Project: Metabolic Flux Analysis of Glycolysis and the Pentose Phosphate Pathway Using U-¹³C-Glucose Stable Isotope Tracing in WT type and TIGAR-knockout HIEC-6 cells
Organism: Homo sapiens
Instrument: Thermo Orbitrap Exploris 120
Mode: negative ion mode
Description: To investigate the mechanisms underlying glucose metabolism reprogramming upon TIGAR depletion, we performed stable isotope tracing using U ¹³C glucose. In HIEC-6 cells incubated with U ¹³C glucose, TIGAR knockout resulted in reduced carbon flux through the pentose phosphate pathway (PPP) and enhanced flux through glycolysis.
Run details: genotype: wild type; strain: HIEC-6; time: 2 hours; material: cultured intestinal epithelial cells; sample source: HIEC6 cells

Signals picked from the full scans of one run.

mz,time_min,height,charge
298.130,2.25,2.4e5,-
388.060,2.25,2.1e5,-
215.065,2.25,8.7e5,1
265.037,2.25,4.7e5,-
253.145,2.25,3.3e5,1
247.026,2.25,2.5e5,-
308.045,2.25,2.2e5,-
293.043,2.25,2.2e5,-
272.099,2.25,2.1e5,-
267.091,2.25,2.0e5,-
243.062,2.26,1.5e6,1
447.170,2.26,2.8e5,1
343.172,2.26,2.2e5,-
307.047,2.26,1.4e6,-
377.123,2.26,1.0e6,-
317.102,2.26,6.9e5,1
188.046,2.26,5.7e5,-
531.197,2.26,4.4e5,1
153.031,2.26,4.4e5,-
288.077,2.26,4.0e5,1
293.175,2.26,3.2e5,1
353.078,2.26,2.7e5,-
213.094,2.26,2.5e5,-
249.136,2.26,2.4e5,-
262.953,2.26,2.0e5,-
449.194,2.27,1.4e6,1
100.934,2.27,7.2e5,-
115.921,2.27,5.6e5,-
530.199,2.27,4.0e5,-
299.138,2.27,2.7e5,1
612.202,2.27,2.4e5,-
359.150,2.27,2.0e5,1
190.043,2.27,2.0e5,-
240.992,2.27,2.0e5,-
131.084,2.27,1.9e5,-
194.906,2.27,1.8e6,-
246.028,2.27,7.7e5,1
448.196,2.27,6.3e5,-
365.167,2.27,3.7e5,1
313.098,2.27,3.7e5,1
